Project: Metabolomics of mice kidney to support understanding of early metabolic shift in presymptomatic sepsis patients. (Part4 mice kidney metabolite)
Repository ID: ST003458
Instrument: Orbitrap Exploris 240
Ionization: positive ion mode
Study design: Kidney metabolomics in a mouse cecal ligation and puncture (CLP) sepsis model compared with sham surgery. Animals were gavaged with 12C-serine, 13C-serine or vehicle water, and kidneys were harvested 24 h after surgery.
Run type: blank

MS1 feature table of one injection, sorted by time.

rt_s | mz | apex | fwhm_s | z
742 | 702.414 | 9.1e4 | 53 | -
742 | 670.233 | 7.4e4 | 34 | -
742 | 294.866 | 7.0e4 | 24 | -
742 | 119.085 | 6.9e4 | 18 | -
742 | 804.490 | 6.5e4 | 14 | -
742 | 103.050 | 6.3e4 | 9 | -
742 | 177.112 | 5.3e4 | 7 | -
742 | 482.405 | 3.0e5 | 7 | 1
742 | 598.453 | 2.3e5 | 8 | -
742 | 131.070 | 9.4e4 | 20 | -
742 | 111.080 | 9.3e4 | 51 | -
742 | 149.961 | 8.3e4 | 11 | -
742 | 472.781 | 5.9e4 | 17 | -
742 | 608.386 | 5.8e4 | 16 | -
743 | 469.296 | 8.1e4 | 36 | -
743 | 347.125 | 7.6e4 | 49 | -
743 | 127.112 | 6.9e4 | 32 | -
744 | 319.284 | 7.7e4 | 20 | -
744 | 287.258 | 7.1e4 | 7 | -
744 | 695.500 | 6.6e4 | 7 | -
744 | 632.278 | 6.5e4 | 10 | -
744 | 215.126 | 6.1e4 | 5 | -
744 | 225.110 | 5.3e4 | 9 | -
744 | 438.379 | 2.7e5 | 8 | -
744 | 439.379 | 2.1e5 | 22 | -
744 | 385.379 | 2.0e5 | 7 | -
744 | 103.075 | 7.4e4 | 27 | -
744 | 153.127 | 6.5e4 | 5 | -
744 | 285.206 | 5.4e4 | 12 | -
745 | 97.101 | 6.6e4 | 32 | -
746 | 289.274 | 3.0e5 | 7 | 1
746 | 306.300 | 6.6e4 | 9 | -
746 | 158.118 | 6.0e4 | 8 | -
746 | 427.303 | 1.9e5 | 10 | -
746 | 377.326 | 1.4e5 | 7 | -
746 | 309.240 | 1.1e5 | 22 | -
746 | 267.231 | 6.7e4 | 9 | -
746 | 332.290 | 5.6e4 | 4 | -
746 | 200.165 | 5.6e4 | 6 | -
746 | 129.048 | 5.3e4 | 13 | -
747 | 394.353 | 2.0e5 | 8 | -
747 | 716.437 | 8.8e4 | 5 | -
747 | 193.122 | 7.6e4 | 24 | -
747 | 538.539 | 7.4e4 | 28 | -
747 | 193.159 | 5.9e4 | 12 | -
747 | 270.279 | 5.2e4 | 5 | -
747 | 141.001 | 5.2e4 | 7 | -
748 | 564.359 | 1.0e5 | 120 | -
748 | 135.102 | 7.3e4 | 5 | -
748 | 543.842 | 7.2e4 | 15 | -
748 | 333.300 | 2.4e5 | 11 | -
748 | 554.429 | 2.2e5 | 8 | 1
748 | 440.382 | 7.7e4 | 10 | -
748 | 211.094 | 6.7e4 | 24 | -
748 | 305.247 | 5.9e4 | 7 | -
748 | 88.087 | 5.1e4 | 7 | -
749 | 350.327 | 1.7e5 | 9 | -
749 | 529.332 | 7.0e4 | 7 | -
749 | 144.983 | 5.9e4 | 13 | -
750 | 479.371 | 3.5e5 | 32 | 1
750 | 348.275 | 2.5e5 | 6 | -
750 | 87.084 | 2.2e5 | 9 | -
750 | 282.204 | 8.0e4 | 59 | -
750 | 315.253 | 6.5e4 | 20 | -
750 | 67.054 | 6.3e4 | 5 | -
750 | 148.973 | 5.6e4 | 5 | -
750 | 565.855 | 8.4e4 | 11 | -
750 | 495.345 | 8.1e4 | 16 | -
750 | 203.053 | 5.2e4 | 5 | -
751 | 557.348 | 1.1e5 | 154 | -
751 | 257.248 | 7.6e4 | 9 | -
751 | 503.799 | 6.3e4 | 7 | -
751 | 106.086 | 5.6e4 | 5 | -
751 | 288.290 | 5.2e4 | 12 | -
751 | 510.400 | 2.2e5 | 9 | 1
751 | 653.406 | 8.3e4 | 9 | -
751 | 287.269 | 7.0e4 | 35 | -
751 | 154.123 | 6.6e4 | 45 | -
751 | 215.070 | 5.9e4 | 20 | -
752 | 297.082 | 9.4e4 | 4 | -
752 | 70.073 | 6.5e4 | 9 | -
753 | 196.126 | 7.1e4 | 5 | -
753 | 177.956 | 6.6e4 | 20 | -
753 | 190.988 | 5.5e4 | 5 | -
753 | 88.039 | 4.7e4 | 10 | -
753 | 587.868 | 8.6e4 | 9 | -
753 | 579.362 | 8.3e4 | 41 | -
753 | 517.778 | 6.0e4 | 7 | -
753 | 446.802 | 5.9e4 | 22 | -
754 | 111.080 | 8.6e4 | 11 | -
754 | 315.134 | 7.3e4 | 18 | -
755 | 609.881 | 7.4e4 | 5 | -
755 | 200.165 | 7.1e4 | 6 | -
755 | 207.159 | 6.6e4 | 18 | -
755 | 216.086 | 4.8e4 | 10 | -
756 | 209.190 | 7.8e4 | 26 | -
756 | 246.178 | 7.4e4 | 18 | -
756 | 135.969 | 6.1e4 | 5 | -
756 | 244.227 | 5.8e4 | 14 | -
756 | 144.102 | 5.5e4 | 16 | -
756 | 175.096 | 5.3e4 | 4 | -
757 | 481.817 | 8.5e4 | 11 | -
757 | 760.580 | 8.3e4 | 14 | -
757 | 528.768 | 6.3e4 | 17 | -
757 | 225.185 | 6.3e4 | 6 | -
757 | 285.206 | 6.1e4 | 10 | -
757 | 73.969 | 5.8e4 | 4 | -
757 | 230.890 | 4.9e4 | 6 | -
757 | 184.144 | 6.0e4 | 3 | -
758 | 716.553 | 1.2e5 | 12 | -
759 | 521.829 | 7.0e4 | 28 | -
759 | 573.359 | 6.4e4 | 25 | -
759 | 672.526 | 1.8e5 | 13 | 1
759 | 469.329 | 7.8e4 | 14 | -
759 | 402.358 | 6.9e4 | 16 | -
759 | 187.133 | 6.6e4 | 11 | -
760 | 546.488 | 9.2e4 | 31 | -
760 | 511.328 | 7.2e4 | 7 | -
760 | 331.889 | 6.7e4 | 20 | -
760 | 143.107 | 6.4e4 | 15 | -
761 | 361.222 | 6.6e4 | 9 | -
761 | 142.086 | 6.3e4 | 8 | -
761 | 503.799 | 5.7e4 | 7 | -
761 | 565.855 | 7.6e4 | 4 | -
761 | 127.112 | 7.1e4 | 23 | -
761 | 267.268 | 6.4e4 | 5 | -
761 | 268.227 | 5.8e4 | 18 | -
761 | 237.185 | 5.3e4 | 8 | -
762 | 136.062 | 6.0e4 | 28 | -
762 | 716.438 | 5.8e4 | 5 | -
762 | 355.287 | 5.8e4 | 10 | -
762 | 144.983 | 5.6e4 | 9 | -
762 | 88.087 | 5.0e4 | 5 | -
763 | 129.055 | 8.4e4 | 84 | -
763 | 253.180 | 7.3e4 | 21 | -
763 | 601.374 | 6.4e4 | 5 | -
763 | 672.410 | 6.3e4 | 10 | -
763 | 148.097 | 6.3e4 | 13 | -
764 | 628.500 | 2.8e5 | 13 | 1
764 | 477.301 | 8.5e4 | 43 | -
764 | 80.948 | 7.5e4 | 23 | -
764 | 233.175 | 7.2e4 | 37 | -
764 | 593.442 | 6.1e4 | 6 | -
764 | 150.112 | 6.0e4 | 9 | -
764 | 158.964 | 6.0e4 | 7 | -
764 | 230.890 | 5.4e4 | 5 | -
765 | 123.055 | 7.2e4 | 13 | -
765 | 315.253 | 6.5e4 | 7 | -
765 | 172.170 | 6.2e4 | 5 | -
765 | 491.811 | 6.0e4 | 5 | -
765 | 144.102 | 6.1e4 | 9 | -
765 | 380.301 | 6.0e4 | 8 | -
765 | 175.036 | 6.0e4 | 4 | -
765 | 197.117 | 5.8e4 | 24 | -
766 | 538.539 | 6.5e4 | 8 | -
766 | 184.144 | 5.8e4 | 9 | -
767 | 584.473 | 3.8e5 | 12 | 1
767 | 467.301 | 7.0e4 | 14 | -
767 | 135.117 | 6.8e4 | 15 | -
767 | 199.133 | 6.4e4 | 7 | -
767 | 285.221 | 1.3e5 | 7 | -
767 | 211.094 | 6.0e4 | 6 | -
768 | 540.447 | 4.3e5 | 13 | 1
768 | 294.866 | 7.4e4 | 55 | -
768 | 309.241 | 7.2e4 | 17 | -
768 | 139.075 | 7.0e4 | 34 | -
768 | 513.417 | 6.3e4 | 10 | -
768 | 380.337 | 6.1e4 | 21 | -
769 | 119.085 | 6.9e4 | 22 | -
769 | 129.048 | 5.5e4 | 3 | -
769 | 210.110 | 6.7e4 | 18 | -
769 | 106.086 | 6.4e4 | 13 | -
769 | 103.050 | 5.7e4 | 15 | -
769 | 155.047 | 5.4e4 | 7 | -
769 | 288.290 | 5.2e4 | 5 | -
770 | 469.295 | 7.3e4 | 3 | -
770 | 625.588 | 6.7e4 | 6 | -
770 | 684.204 | 6.5e4 | 25 | -
770 | 471.795 | 6.2e4 | 9 | -
770 | 67.054 | 5.9e4 | 14 | -
770 | 153.127 | 5.9e4 | 7 | -
770 | 79.956 | 5.9e4 | 14 | -
771 | 609.881 | 7.4e4 | 12 | -
771 | 614.484 | 6.6e4 | 9 | -
771 | 88.087 | 5.8e4 | 10 | -
771 | 318.264 | 5.3e4 | 3 | -
771 | 848.514 | 1.0e5 | 5 | -
771 | 361.222 | 5.6e4 | 9 | -
772 | 445.120 | 1.5e5 | 6 | -
772 | 244.227 | 6.2e4 | 5 | -
772 | 215.070 | 5.9e4 | 9 | -
773 | 496.421 | 4.4e5 | 12 | 1
773 | 494.173 | 1.1e5 | 6 | -
773 | 187.133 | 5.5e4 | 9 | -
773 | 269.174 | 5.4e4 | 5 | -
773 | 142.086 | 7.3e4 | 7 | -
773 | 278.246 | 6.4e4 | 12 | -
773 | 225.185 | 5.4e4 | 9 | -
774 | 131.070 | 9.2e4 | 61 | -
774 | 448.350 | 7.3e4 | 25 | -
